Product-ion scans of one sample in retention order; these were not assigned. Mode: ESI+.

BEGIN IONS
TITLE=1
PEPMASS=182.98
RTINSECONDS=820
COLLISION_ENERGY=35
164.93 3
141.77 100
104.90 2
END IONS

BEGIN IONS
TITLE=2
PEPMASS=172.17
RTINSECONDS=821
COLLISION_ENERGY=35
160.37 2
154.92 3
153.98 25
148.84 3
130.90 100
129.86 3
125.92 3
115.90 11
89.79 2
59.98 2
END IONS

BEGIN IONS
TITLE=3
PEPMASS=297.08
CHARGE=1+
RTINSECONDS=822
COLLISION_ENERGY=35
281.03 100
279.07 11
255.75 4
END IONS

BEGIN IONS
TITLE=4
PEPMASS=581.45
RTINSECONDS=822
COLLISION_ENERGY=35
564.23 19
563.27 100
556.71 11
553.18 15
545.29 6
535.48 5
455.67 10
408.58 26
341.11 21
END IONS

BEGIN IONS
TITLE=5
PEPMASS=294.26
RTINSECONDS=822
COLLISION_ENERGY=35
276.39 5
275.73 2
270.91 2
253.79 3
252.75 8
249.08 100
173.17 2
END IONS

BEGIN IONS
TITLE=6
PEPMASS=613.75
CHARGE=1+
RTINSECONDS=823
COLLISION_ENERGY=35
596.65 35
473.34 69
455.15 56
445.12 29
309.61 45
308.42 70
307.37 100
306.53 88
305.28 37
265.14 44
END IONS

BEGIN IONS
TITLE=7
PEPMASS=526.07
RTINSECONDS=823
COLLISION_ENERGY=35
526.25 34
509.28 100
497.52 57
481.18 44
479.71 37
452.26 64
367.13 93
327.25 100
322.86 34
283.18 55
END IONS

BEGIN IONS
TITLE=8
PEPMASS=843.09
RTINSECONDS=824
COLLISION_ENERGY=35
814.46 100
801.25 87
717.54 65
397.32 32
END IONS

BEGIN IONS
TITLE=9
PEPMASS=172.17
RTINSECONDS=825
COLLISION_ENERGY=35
154.99 3
154.04 30
143.99 3
130.73 100
127.94 4
115.84 8
END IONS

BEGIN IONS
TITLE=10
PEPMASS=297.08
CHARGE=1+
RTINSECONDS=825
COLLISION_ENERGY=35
280.99 100
279.25 10
278.59 3
240.88 2
239.10 4
END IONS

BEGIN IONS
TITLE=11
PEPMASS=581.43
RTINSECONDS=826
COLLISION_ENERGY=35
571.88 38
563.29 51
562.65 20
540.42 54
535.20 28
523.25 26
507.76 24
499.79 29
417.99 53
308.99 100
END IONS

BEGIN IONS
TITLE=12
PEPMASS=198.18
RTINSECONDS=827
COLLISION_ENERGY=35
114.02 45
110.87 74
106.88 76
99.95 44
97.00 94
94.89 74
92.97 56
82.93 100
80.79 81
68.90 81
END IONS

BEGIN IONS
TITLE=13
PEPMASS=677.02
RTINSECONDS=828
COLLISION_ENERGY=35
658.75 91
632.49 51
615.57 20
592.41 40
506.23 33
450.54 100
336.60 38
221.18 84
END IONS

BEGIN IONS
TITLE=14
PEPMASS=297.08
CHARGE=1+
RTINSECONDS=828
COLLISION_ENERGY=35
281.03 100
279.18 20
END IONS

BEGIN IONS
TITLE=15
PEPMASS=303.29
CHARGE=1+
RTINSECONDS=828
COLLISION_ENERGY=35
290.16 10
287.02 58
286.15 88
280.83 17
263.82 19
262.94 100
262.28 12
260.16 17
226.86 15
198.90 12
END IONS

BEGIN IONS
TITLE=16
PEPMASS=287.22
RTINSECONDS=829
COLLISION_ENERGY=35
269.07 100
245.48 32
231.11 11
224.84 17
203.23 12
198.98 11
162.94 20
161.07 11
149.01 13
122.99 10
END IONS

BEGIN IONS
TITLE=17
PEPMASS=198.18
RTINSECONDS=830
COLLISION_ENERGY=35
121.05 42
110.87 41
106.97 60
99.94 49
96.96 91
94.98 44
92.94 59
82.95 100
80.91 44
68.89 45
END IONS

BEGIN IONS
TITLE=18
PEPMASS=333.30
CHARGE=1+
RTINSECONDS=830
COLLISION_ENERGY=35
314.86 46
312.39 20
305.03 18
256.82 27
254.54 18
198.50 24
192.92 100
140.86 33
138.85 32
116.99 64
END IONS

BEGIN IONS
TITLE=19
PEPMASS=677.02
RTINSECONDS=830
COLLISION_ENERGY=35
667.33 37
661.36 27
659.64 37
658.40 32
639.69 37
618.06 55
551.83 29
484.44 93
423.33 47
337.30 100
END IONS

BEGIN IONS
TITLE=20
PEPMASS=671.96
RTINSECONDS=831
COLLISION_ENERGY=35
658.02 30
655.37 22
654.55 39
643.55 13
599.75 33
531.33 55
513.10 100
473.20 12
463.15 40
315.49 31
END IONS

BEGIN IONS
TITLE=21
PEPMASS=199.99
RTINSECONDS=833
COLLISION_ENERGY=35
181.83 7
176.74 3
158.92 100
83.65 4
END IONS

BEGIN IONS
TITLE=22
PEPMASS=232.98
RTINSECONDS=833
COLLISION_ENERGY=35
217.90 12
215.10 3
209.72 17
194.76 2
191.74 100
176.88 3
END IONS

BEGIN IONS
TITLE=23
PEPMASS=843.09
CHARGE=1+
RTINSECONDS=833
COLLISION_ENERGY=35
796.47 100
780.67 43
779.26 77
END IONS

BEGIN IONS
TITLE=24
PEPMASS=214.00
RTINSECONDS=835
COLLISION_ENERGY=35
195.93 5
172.82 100
157.95 3
END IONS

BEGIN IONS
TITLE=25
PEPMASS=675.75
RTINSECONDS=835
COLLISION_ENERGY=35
675.61 75
668.94 58
649.47 27
639.58 40
628.84 44
511.46 100
429.04 59
384.72 45
370.31 43
343.34 39
END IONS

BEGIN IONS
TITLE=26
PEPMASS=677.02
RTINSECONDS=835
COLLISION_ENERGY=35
667.85 21
659.16 100
641.01 31
633.92 27
630.63 63
618.87 21
537.82 10
512.31 58
469.69 15
295.24 19
END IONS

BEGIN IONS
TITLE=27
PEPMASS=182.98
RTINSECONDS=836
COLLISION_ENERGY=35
141.79 100
END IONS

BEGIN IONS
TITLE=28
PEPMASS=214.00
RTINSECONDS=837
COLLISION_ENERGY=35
196.05 3
172.79 100
157.95 5
END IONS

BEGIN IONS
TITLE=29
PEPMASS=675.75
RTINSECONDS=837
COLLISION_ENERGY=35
657.74 39
652.91 100
651.80 41
645.27 60
634.27 60
629.31 57
595.75 36
520.24 60
380.95 67
305.47 72
END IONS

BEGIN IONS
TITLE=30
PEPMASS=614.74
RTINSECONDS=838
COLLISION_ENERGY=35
597.51 22
584.42 17
579.27 21
573.76 28
564.61 16
560.62 21
548.48 23
371.39 22
308.45 42
307.30 100
END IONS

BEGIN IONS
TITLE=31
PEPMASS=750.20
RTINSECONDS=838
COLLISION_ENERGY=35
735.33 24
637.55 26
533.35 53
531.35 100
453.60 25
425.24 22
END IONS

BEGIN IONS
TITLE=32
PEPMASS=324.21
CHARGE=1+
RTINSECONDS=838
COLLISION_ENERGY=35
308.30 2
307.05 4
283.91 3
269.19 100
268.11 26
213.15 2
212.39 3
END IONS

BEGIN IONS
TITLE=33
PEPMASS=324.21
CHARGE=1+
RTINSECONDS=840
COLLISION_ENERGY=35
268.10 100
212.02 3
END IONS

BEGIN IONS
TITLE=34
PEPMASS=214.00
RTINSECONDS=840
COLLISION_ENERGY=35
195.90 7
172.82 100
157.97 2
END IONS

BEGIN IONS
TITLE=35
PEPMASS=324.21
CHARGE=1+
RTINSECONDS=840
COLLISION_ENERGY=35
308.18 3
307.07 4
283.93 3
269.21 100
268.18 34
213.12 2
212.11 2
END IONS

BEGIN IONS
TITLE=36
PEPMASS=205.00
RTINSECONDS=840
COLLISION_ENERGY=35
186.91 84
176.92 43
172.88 42
163.90 32
163.02 32
161.02 53
158.88 100
132.92 22
120.89 26
86.98 25
END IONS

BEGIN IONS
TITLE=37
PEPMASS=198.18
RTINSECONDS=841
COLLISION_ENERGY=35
120.99 56
114.02 34
110.94 34
106.92 47
96.92 100
94.92 55
92.97 40
82.93 84
80.93 53
68.81 54
END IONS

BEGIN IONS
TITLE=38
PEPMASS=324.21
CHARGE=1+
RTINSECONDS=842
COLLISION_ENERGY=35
268.10 100
212.07 3
END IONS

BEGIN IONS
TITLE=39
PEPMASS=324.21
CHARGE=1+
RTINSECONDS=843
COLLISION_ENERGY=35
308.23 4
307.09 4
283.72 3
269.12 100
268.09 31
213.00 2
212.06 2
END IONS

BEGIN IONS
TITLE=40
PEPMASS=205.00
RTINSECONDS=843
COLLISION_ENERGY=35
187.05 100
177.05 30
172.93 43
163.96 25
162.97 46
161.06 19
158.86 67
148.90 15
109.02 15
86.82 22
END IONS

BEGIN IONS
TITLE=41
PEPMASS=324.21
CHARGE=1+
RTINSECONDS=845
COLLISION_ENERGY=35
268.11 100
212.04 3
END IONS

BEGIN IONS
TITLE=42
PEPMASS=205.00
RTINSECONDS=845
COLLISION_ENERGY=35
186.97 100
176.94 32
172.97 39
163.96 32
163.00 22
160.91 42
158.84 63
149.06 17
135.12 21
86.89 16
END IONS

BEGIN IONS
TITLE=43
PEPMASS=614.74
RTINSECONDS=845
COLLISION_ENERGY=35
596.04 36
579.40 25
573.60 42
523.13 23
383.32 24
380.80 26
323.07 33
308.35 49
307.33 100
265.05 34
END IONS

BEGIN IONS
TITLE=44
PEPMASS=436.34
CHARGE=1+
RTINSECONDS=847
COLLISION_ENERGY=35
418.03 2
390.95 100
278.90 3
148.98 3
END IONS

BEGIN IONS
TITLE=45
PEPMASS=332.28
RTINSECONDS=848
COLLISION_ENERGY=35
332.58 8
315.10 14
313.99 100
305.37 9
299.86 13
291.69 8
290.60 18
288.20 9
226.31 9
216.90 12
END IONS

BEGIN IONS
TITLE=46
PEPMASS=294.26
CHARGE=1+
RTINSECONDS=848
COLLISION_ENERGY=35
276.05 5
253.81 5
252.81 12
249.03 100
173.11 3
END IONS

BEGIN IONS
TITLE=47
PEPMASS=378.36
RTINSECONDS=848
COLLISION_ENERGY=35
361.51 3
360.72 6
359.84 3
355.81 2
337.77 2
336.90 4
333.11 100
307.21 3
209.78 2
193.03 6
END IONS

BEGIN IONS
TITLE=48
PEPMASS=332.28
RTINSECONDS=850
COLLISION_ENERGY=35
314.80 34
313.92 100
306.95 11
304.94 11
304.18 11
300.81 13
290.89 45
286.83 20
274.80 13
252.09 11
END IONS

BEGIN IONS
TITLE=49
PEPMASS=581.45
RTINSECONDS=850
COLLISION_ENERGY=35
581.60 12
564.04 100
562.70 78
554.75 12
552.29 19
448.75 19
431.06 33
365.02 12
283.45 37
263.16 23
END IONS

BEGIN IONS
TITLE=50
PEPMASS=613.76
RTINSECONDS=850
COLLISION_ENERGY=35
595.51 19
567.76 22
473.27 24
455.12 13
415.12 51
355.10 21
349.41 23
307.52 100
306.56 27
305.37 20
END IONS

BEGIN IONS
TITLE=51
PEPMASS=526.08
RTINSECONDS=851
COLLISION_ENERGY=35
526.44 30
508.25 35
480.16 100
447.87 30
367.21 48
339.37 24
327.20 41
237.15 23
220.90 26
176.97 22
END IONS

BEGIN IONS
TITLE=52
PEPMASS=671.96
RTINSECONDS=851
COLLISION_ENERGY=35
654.70 100
630.48 70
567.06 42
561.81 47
549.68 28
513.12 59
495.48 32
463.09 43
455.38 45
321.35 21
END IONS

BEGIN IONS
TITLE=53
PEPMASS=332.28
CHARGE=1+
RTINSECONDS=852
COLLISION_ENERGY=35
315.02 11
313.90 100
290.86 36
287.36 12
273.30 12
265.91 13
197.28 11
185.07 14
116.14 17
108.66 12
END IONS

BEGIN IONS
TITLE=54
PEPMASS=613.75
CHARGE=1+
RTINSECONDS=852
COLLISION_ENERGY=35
597.35 42
571.87 38
567.51 38
484.21 24
473.15 37
455.01 72
359.01 27
309.05 49
307.35 100
305.16 43
END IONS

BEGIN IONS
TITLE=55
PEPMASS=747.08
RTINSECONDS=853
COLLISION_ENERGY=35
700.64 62
666.16 74
606.63 71
548.39 28
547.44 100
530.12 61
230.86 99
END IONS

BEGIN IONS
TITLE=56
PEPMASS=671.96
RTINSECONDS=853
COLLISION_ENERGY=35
644.47 19
627.28 100
598.77 17
574.43 20
513.44 18
457.98 16
455.06 49
414.96 33
308.97 20
265.24 27
END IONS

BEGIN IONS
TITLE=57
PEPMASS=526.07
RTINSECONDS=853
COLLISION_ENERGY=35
509.30 62
507.82 76
506.10 41
502.57 55
481.51 61
480.35 100
385.01 92
367.07 61
327.30 48
282.99 45
END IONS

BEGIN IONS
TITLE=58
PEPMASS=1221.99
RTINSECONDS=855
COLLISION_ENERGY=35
1221.93 55
1091.01 12
1089.90 100
991.00 14
989.90 43
979.01 6
977.92 14
879.08 6
877.96 18
778.01 5
END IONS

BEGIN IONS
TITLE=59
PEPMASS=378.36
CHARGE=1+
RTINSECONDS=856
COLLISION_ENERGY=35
360.94 12
360.11 4
336.74 5
333.10 100
193.03 7
END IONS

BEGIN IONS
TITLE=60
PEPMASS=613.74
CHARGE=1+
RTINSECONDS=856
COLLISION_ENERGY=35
512.40 10
503.87 21
455.22 36
415.20 13
323.18 12
308.13 17
307.34 100
306.29 15
305.27 17
237.04 13
END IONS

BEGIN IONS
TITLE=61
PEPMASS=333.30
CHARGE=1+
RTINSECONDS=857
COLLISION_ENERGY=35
314.93 37
305.16 18
287.10 23
256.93 33
226.92 15
198.76 26
192.93 100
174.98 17
140.87 16
116.92 27
END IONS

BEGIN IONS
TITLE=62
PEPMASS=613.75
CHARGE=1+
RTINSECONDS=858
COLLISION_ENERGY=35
595.93 22
578.67 11
551.91 15
485.46 10
454.98 8
415.16 14
397.23 7
307.38 100
306.36 11
305.45 17
END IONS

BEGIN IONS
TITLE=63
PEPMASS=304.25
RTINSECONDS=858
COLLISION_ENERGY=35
292.02 4
289.89 8
287.22 25
286.40 100
280.76 27
271.69 4
263.73 19
262.82 81
258.84 5
242.41 4
END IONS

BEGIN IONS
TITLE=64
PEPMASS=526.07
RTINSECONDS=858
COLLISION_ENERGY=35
509.32 100
485.41 39
419.36 47
385.21 52
367.37 49
341.15 44
327.29 92
308.88 66
275.59 39
221.00 45
END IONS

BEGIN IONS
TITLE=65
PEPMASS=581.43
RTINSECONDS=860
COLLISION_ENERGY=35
563.84 100
563.06 60
561.32 52
556.70 27
556.03 27
545.32 33
539.51 87
535.82 24
493.62 72
399.80 40
END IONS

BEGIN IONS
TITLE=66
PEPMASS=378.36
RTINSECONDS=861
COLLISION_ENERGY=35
360.98 9
360.19 2
336.76 8
333.10 100
328.05 2
319.48 2
307.82 3
306.14 3
193.06 3
149.07 3
END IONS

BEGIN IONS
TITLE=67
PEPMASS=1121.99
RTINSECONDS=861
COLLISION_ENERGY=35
1121.87 36
991.03 20
989.85 100
889.95 23
879.00 17
877.98 18
778.92 3
778.00 17
758.11 3
677.99 4
END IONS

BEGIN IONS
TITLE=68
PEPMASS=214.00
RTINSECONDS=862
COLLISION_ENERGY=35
195.87 23
172.86 100
157.98 5
END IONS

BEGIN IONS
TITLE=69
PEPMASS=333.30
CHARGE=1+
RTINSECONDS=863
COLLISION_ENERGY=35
333.16 11
315.06 38
305.08 10
287.00 22
257.00 32
198.72 29
192.95 100
175.07 10
140.98 34
116.91 31
END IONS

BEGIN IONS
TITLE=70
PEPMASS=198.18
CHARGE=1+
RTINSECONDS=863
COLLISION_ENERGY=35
120.96 59
113.99 36
106.97 73
99.96 39
96.84 100
94.96 52
92.93 40
82.91 96
80.87 61
68.80 52
END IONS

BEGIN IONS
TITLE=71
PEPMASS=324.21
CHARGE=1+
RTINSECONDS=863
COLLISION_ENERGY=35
308.16 2
306.89 3
269.22 100
268.15 24
213.09 4
END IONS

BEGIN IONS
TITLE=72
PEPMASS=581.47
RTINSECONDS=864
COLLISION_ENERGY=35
564.10 61
562.71 100
561.58 24
558.58 39
540.07 19
539.43 17
536.61 25
515.42 37
417.13 11
315.29 32
END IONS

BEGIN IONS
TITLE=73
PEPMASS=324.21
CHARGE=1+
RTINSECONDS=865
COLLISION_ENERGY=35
268.12 100
212.10 3
END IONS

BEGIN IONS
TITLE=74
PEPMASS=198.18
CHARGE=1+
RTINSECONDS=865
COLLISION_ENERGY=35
120.99 52
110.95 32
106.90 58
99.92 32
96.93 100
94.92 44
92.86 31
82.96 90
80.92 46
68.89 44
END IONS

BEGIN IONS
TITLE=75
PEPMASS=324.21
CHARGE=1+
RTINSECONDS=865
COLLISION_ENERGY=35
308.32 3
307.18 3
269.10 100
268.10 30
212.07 3
END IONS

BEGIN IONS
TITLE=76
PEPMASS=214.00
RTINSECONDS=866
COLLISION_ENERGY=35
195.89 26
172.87 100
157.97 8
END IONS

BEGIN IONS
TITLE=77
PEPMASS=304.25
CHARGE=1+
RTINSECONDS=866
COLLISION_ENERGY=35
286.79 97
285.92 37
280.58 14
276.42 16
262.80 100
257.84 8
236.32 9
227.28 8
199.14 14
144.85 10
END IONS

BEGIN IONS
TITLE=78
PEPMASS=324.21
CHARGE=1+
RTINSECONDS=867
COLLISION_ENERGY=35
268.11 100
212.05 4
END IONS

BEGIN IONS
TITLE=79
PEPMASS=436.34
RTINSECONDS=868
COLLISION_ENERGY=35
419.09 3
390.93 100
260.64 3
END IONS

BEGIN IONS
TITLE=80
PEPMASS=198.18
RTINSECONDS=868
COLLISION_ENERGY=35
120.96 54
106.87 61
99.92 35
96.94 100
94.88 42
92.94 47
82.93 93
80.85 56
78.86 33
68.84 53
END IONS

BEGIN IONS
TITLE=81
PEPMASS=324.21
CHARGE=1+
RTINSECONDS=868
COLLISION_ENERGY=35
308.41 3
307.22 4
280.05 2
269.13 100
268.20 33
213.14 3
END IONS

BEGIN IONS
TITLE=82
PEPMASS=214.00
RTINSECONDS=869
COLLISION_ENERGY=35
213.70 2
195.88 22
172.78 100
157.89 10
END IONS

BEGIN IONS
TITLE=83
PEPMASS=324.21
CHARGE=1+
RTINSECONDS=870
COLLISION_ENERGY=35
268.11 100
212.00 4
END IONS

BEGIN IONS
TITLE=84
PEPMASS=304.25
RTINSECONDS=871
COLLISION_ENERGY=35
303.87 8
286.89 100
286.13 58
280.85 22
263.86 8
262.85 37
258.67 16
199.08 8
180.08 7
166.16 8
END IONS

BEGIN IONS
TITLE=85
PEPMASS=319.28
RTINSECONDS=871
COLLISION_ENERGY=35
301.54 14
300.81 77
298.91 10
286.97 18
277.83 25
273.38 10
198.97 14
179.05 100
151.06 12
116.73 12
END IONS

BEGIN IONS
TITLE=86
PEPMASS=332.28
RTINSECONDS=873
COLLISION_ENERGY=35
332.17 12
318.04 8
313.89 100
304.26 5
290.81 22
290.05 4
286.95 15
170.25 5
140.03 5
119.93 6
END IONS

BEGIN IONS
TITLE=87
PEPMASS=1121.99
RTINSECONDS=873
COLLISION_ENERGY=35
1121.98 48
991.08 8
989.96 100
891.10 9
890.00 42
879.00 20
877.92 25
789.96 7
777.92 13
655.03 6
END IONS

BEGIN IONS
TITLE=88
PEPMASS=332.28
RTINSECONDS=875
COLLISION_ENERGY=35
317.83 11
314.96 11
313.73 100
305.52 10
299.86 17
290.95 35
285.86 17
255.98 23
254.82 14
250.14 25
END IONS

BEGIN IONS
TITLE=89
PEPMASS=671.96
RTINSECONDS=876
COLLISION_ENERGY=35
654.78 94
653.02 100
617.77 61
615.61 30
567.15 40
542.07 37
497.88 76
415.58 34
397.10 98
END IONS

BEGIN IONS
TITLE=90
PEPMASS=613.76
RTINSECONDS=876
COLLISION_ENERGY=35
613.61 12
462.92 10
455.04 77
308.21 29
307.33 100
306.37 25
302.54 18
267.10 11
220.50 13
218.87 12
END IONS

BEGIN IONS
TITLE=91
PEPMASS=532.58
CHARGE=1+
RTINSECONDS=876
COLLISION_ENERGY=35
532.83 9
515.80 7
515.00 13
487.46 8
446.23 5
416.23 5
391.34 5
323.35 7
282.36 100
280.28 5
END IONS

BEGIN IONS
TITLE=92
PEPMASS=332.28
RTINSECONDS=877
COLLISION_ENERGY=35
314.98 22
313.82 100
302.01 5
301.13 6
300.04 16
290.86 13
286.29 6
210.92 6
203.96 5
110.91 6
END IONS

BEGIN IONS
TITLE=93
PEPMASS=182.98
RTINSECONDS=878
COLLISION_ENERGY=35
141.82 100
END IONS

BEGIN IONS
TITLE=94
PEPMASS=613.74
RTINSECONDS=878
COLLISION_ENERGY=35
595.39 94
590.80 56
589.96 51
577.95 41
570.43 39
473.26 54
308.19 48
306.36 59
305.39 45
235.21 100
END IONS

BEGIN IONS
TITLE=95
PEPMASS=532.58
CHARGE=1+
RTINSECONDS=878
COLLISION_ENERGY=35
532.71 43
514.90 9
512.68 21
476.45 20
351.05 8
326.87 7
293.31 9
283.31 29
282.34 100
280.11 6
END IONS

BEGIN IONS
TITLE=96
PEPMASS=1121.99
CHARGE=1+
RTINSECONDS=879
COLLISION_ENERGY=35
1121.93 43
991.04 20
989.98 100
890.85 16
889.97 30
878.91 8
878.11 18
790.03 10
778.14 15
678.07 8
END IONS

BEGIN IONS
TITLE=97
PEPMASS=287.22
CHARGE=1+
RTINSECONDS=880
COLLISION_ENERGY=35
269.17 100
245.42 20
231.15 18
224.96 45
222.99 30
199.03 26
189.18 19
163.03 32
149.04 21
135.13 19
END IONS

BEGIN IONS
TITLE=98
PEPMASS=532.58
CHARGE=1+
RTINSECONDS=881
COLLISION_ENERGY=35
532.58 9
518.13 6
515.36 19
458.74 7
419.52 5
392.79 7
335.44 5
283.21 14
282.39 100
280.51 5
END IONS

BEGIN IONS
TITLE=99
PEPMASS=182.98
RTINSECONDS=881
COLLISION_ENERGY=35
141.88 100
104.95 2
END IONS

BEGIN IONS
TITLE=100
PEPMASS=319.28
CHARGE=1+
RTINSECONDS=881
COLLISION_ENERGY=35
301.86 10
300.95 99
287.07 26
283.37 13
277.80 35
256.79 12
198.80 15
178.94 100
116.90 24
102.84 10
END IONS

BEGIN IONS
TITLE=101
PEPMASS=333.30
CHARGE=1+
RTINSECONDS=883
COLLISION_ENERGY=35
314.89 33
291.67 15
256.89 33
236.98 19
198.85 23
193.01 100
175.08 10
140.62 16
139.00 11
116.90 41
END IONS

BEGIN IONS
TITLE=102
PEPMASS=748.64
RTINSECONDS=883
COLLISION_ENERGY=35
746.78 36
731.49 61
730.40 21
728.52 43
698.42 41
644.57 62
594.14 100
442.15 17
END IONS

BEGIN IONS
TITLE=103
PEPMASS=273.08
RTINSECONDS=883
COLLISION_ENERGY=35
254.93 100
254.27 13
240.91 78
232.00 15
227.06 19
217.20 37
203.08 25
163.07 39
148.93 25
108.98 13
END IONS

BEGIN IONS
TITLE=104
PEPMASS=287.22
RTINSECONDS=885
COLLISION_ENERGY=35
270.93 21
269.14 100
259.27 18
245.22 20
224.96 40
222.95 17
205.08 18
198.99 24
163.05 22
122.99 16
END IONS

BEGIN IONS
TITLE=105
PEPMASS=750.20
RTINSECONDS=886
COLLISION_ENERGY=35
732.83 23
731.31 100
713.55 16
704.34 22
439.44 26
END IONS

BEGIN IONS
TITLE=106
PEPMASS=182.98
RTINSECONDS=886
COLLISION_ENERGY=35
141.77 100
104.87 2
END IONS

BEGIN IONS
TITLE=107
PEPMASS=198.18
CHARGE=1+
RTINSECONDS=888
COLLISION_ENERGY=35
120.91 52
113.99 38
110.83 37
106.92 58
96.99 81
94.93 41
92.90 46
82.93 100
80.89 48
68.88 44
END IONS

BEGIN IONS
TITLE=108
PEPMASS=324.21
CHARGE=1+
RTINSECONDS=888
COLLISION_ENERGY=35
307.17 3
269.11 100
268.12 30
213.17 4
212.08 3
END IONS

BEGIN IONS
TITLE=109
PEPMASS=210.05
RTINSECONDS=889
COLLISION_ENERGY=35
209.86 2
193.93 7
193.14 10
191.89 100
189.74 2
180.94 3
177.88 11
168.97 35
168.37 4
163.99 3
END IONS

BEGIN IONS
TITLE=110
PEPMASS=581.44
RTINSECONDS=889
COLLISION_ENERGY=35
581.68 78
564.14 40
562.92 90
559.32 100
549.00 56
528.49 93
483.19 47
395.38 52
299.00 54
251.02 39
END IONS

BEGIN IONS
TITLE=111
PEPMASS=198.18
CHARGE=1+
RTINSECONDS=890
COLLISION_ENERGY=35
120.93 79
110.95 48
107.01 65
99.92 44
97.01 98
95.01 54
92.94 55
82.93 100
80.93 70
68.93 59
END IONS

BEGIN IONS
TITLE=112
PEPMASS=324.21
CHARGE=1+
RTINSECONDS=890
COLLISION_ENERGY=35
307.15 3
269.18 100
268.17 43
213.01 3
END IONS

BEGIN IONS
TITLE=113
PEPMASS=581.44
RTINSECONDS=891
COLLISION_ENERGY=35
563.75 61
563.03 100
560.96 39
535.57 42
514.58 51
507.38 30
476.11 35
473.37 36
451.17 53
176.83 31
END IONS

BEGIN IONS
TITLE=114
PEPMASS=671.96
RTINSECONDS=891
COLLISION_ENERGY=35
672.29 29
654.07 74
630.91 64
626.68 36
513.16 30
455.20 100
414.91 27
308.66 43
300.98 74
221.02 54
END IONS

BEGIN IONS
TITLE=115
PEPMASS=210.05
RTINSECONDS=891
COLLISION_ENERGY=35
209.85 3
194.00 4
193.08 18
191.96 100
188.91 5
181.80 5
177.92 13
168.94 27
168.23 3
164.02 2
END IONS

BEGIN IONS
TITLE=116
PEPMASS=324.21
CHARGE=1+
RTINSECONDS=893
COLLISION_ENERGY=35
268.13 100
212.02 3
END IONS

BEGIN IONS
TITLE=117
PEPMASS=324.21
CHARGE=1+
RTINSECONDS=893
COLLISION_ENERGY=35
269.11 100
268.10 32
213.03 3
212.07 2
END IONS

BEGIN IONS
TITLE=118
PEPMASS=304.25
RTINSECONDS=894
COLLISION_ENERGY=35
286.98 100
286.08 94
273.70 9
262.90 14
258.78 11
258.18 16
245.17 15
227.68 9
199.00 25
193.13 9
END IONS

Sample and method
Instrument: LTQ-FT (Thermo Fisher Scientific)
Sample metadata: blank or medium control
Data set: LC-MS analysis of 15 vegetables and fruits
